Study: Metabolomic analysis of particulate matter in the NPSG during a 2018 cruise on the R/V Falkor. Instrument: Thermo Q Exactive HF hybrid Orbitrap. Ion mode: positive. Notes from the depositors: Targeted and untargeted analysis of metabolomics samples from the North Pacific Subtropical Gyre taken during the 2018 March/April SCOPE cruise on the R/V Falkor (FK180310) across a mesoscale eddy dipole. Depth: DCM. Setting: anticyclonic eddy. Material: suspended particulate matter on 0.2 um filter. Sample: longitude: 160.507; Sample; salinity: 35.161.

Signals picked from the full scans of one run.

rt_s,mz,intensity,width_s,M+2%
583,227.212,4.4e4,13,-
584,184.170,1.2e5,165,-
584,210.112,7.5e4,277,-
584,302.160,7.4e4,109,-
584,142.002,7.0e4,155,-
584,140.067,6.3e4,195,-
584,398.968,5.6e4,24,-
584,394.007,5.5e4,8,-
584,231.123,5.2e4,16,-
584,75.100,4.3e4,21,-
584,167.154,3.8e4,23,-
585,126.022,2.8e5,17,-
585,130.086,2.2e5,470,-
585,314.997,1.6e5,195,-
585,185.081,1.3e5,210,-
585,250.111,1.2e5,10,-
585,437.997,1.2e5,36,-
585,125.107,1.1e5,211,-
585,148.106,1.0e5,109,-
585,174.112,9.7e4,113,-
585,95.049,8.2e4,13,-
585,188.092,7.0e4,14,-
585,498.950,6.7e4,11,-
585,154.123,6.6e4,211,-
585,232.118,6.6e4,70,-
585,127.098,5.7e4,15,-
585,112.084,5.7e4,11,-
585,207.138,4.9e4,17,-
585,315.180,4.4e4,8,-
585,354.978,4.2e4,6,-
585,391.284,4.1e4,12,-
586,84.012,2.1e5,200,-
586,138.027,1.6e5,201,-
586,130.047,1.2e5,18,-
586,222.057,1.2e5,197,-
586,271.008,1.1e5,160,-
586,100.112,5.9e4,14,-
586,203.092,5.6e4,14,-
586,272.185,5.4e4,14,-
586,106.065,4.9e4,28,-
586,83.050,4.7e4,6,-
586,394.243,4.6e4,6,-
587,196.133,7.5e4,238,-
587,218.102,5.3e4,19,-
587,308.990,5.1e4,25,-
587,183.113,4.4e4,11,-
588,172.097,6.8e4,66,-
588,196.097,6.7e4,202,-
588,253.180,5.7e4,99,-
588,127.112,4.4e4,11,-
589,201.039,2.5e5,196,-
589,127.075,1.8e5,134,-
589,151.123,1.1e5,279,-
589,140.047,8.7e4,9,-
589,214.107,8.2e4,31,-
589,266.223,8.1e4,235,-
589,438.998,6.6e4,26,-
589,313.143,6.0e4,7,-
589,167.143,3.8e4,6,-
590,146.092,2.2e5,13,-
590,275.071,1.7e5,11,-
590,234.134,1.6e5,202,-
590,240.998,1.5e5,196,-
590,376.233,1.1e5,115,-
590,120.066,1.1e5,21,-
590,284.988,1.0e5,197,-
590,185.026,1.0e5,60,-
590,168.102,8.0e4,302,-
590,224.128,7.8e4,154,-
590,123.092,7.8e4,210,-
590,226.107,5.4e4,15,-
590,297.170,5.4e4,9,-
590,172.133,5.4e4,10,-
590,113.071,5.3e4,11,-
590,360.201,4.6e4,8,-
590,154.005,4.4e4,10,-
591,143.011,1.4e5,203,-
591,230.139,1.2e5,288,-
591,228.123,1.1e5,41,-
591,153.074,9.2e4,116,-
591,239.164,6.8e4,210,-
591,206.077,6.1e4,27,-
591,360.238,4.7e4,10,-
591,185.154,4.6e4,11,-
593,285.170,8.6e4,156,-
593,306.155,6.9e4,134,-
594,111.044,1.3e5,209,-
594,202.107,1.2e5,36,-
594,292.139,6.5e4,190,-
594,171.076,5.0e4,14,-
596,111.092,2.8e5,4,-
596,126.103,1.5e5,9,-
596,140.082,1.0e5,10,-
596,98.060,7.7e4,342,-
596,84.081,5.0e4,7,-
596,152.082,4.1e4,6,-
596,164.107,3.8e4,9,-
597,84.045,2.8e5,16,-
597,210.072,6.3e4,12,-
598,99.044,2.5e5,510,-
598,155.107,1.9e5,524,-
598,182.044,1.0e5,77,-
598,225.207,8.4e4,112,-
598,228.159,6.2e4,40,-
598,131.053,5.9e4,11,-
598,335.189,5.0e4,28,-
598,274.128,4.4e4,6,-
599,170.118,1.9e5,424,-
599,181.122,1.8e5,548,-
599,146.081,1.3e5,111,-
599,181.048,8.7e4,145,-
599,258.134,8.1e4,161,-
599,163.075,6.8e4,204,-
599,316.175,6.7e4,114,-
599,97.040,6.2e4,204,-
599,394.244,5.7e4,39,-
599,251.164,5.6e4,33,-
599,244.118,5.2e4,7,-
599,141.014,4.7e4,7,-
599,188.092,4.6e4,27,-
599,271.190,4.5e4,8,-
599,222.149,4.5e4,5,-
600,155.070,1.5e5,468,-
600,217.107,1.0e5,116,-
600,121.065,9.7e4,57,-
600,133.061,8.5e4,24,-
600,320.170,7.3e4,85,-
600,313.143,6.8e4,33,-
600,177.091,6.0e4,200,-
600,280.176,5.9e4,19,-
600,184.075,5.6e4,30,-
600,360.201,5.4e4,48,-
600,179.143,4.9e4,28,-
600,191.107,4.9e4,5,-
600,373.962,4.4e4,8,-
600,149.060,4.0e4,6,-
601,334.186,2.7e5,207,-
601,125.096,2.0e5,518,-
601,239.139,1.9e5,395,-
601,276.144,1.5e5,207,-
601,107.086,1.5e5,503,-
601,392.228,1.3e5,208,-
601,364.233,1.2e5,84,-
601,276.181,1.1e5,115,-
601,371.187,1.1e5,11,-
601,185.117,1.1e5,461,-
601,135.081,1.0e5,327,-
601,366.212,7.4e4,43,-
601,382.243,7.0e4,190,-
601,282.118,6.5e4,10,-
601,360.238,6.0e4,23,-
601,261.133,5.7e4,47,-
601,418.243,5.6e4,27,-
601,119.069,5.5e4,13,-
601,396.037,5.2e4,15,-
601,397.971,5.1e4,10,-
601,287.149,4.4e4,28,-
602,193.122,1.4e5,375,-
602,324.202,1.3e5,199,-
602,215.092,9.2e4,92,-
602,250.128,8.3e4,64,-
602,352.196,8.2e4,104,-
602,169.122,8.0e4,272,-
602,360.150,7.9e4,12,-
602,95.050,7.6e4,13,-
602,167.071,7.1e4,41,-
602,98.069,6.9e4,206,-
602,229.107,6.7e4,154,-
602,350.181,6.5e4,200,-
602,165.114,6.4e4,165,-
602,203.091,6.3e4,9,-
602,175.112,5.8e4,46,-
602,332.170,5.8e4,53,-
602,266.160,5.8e4,191,-
602,313.164,5.5e4,25,-
602,327.180,5.0e4,24,-
602,251.128,4.9e4,25,-
602,153.102,4.9e4,7,-
602,207.138,4.3e4,17,-
603,377.133,2.3e5,12,-
603,179.054,1.4e5,200,-
603,180.102,9.4e4,165,-
603,334.222,5.7e4,53,-
603,391.284,5.2e4,13,-
603,151.070,5.1e4,7,-
603,101.060,2.0e5,205,-
603,153.055,1.5e5,113,-
603,128.954,6.4e4,60,-
603,273.133,6.2e4,154,-
603,102.046,5.9e4,6,-
603,272.186,5.5e4,39,-
604,141.091,2.0e5,598,-
604,248.149,1.9e5,158,-
604,378.212,1.4e5,161,-
604,157.086,1.4e5,218,-
604,244.154,1.2e5,156,-
604,181.086,1.2e5,435,-
604,149.096,8.7e4,419,-
604,194.085,6.6e4,100,-
604,310.186,6.5e4,15,-
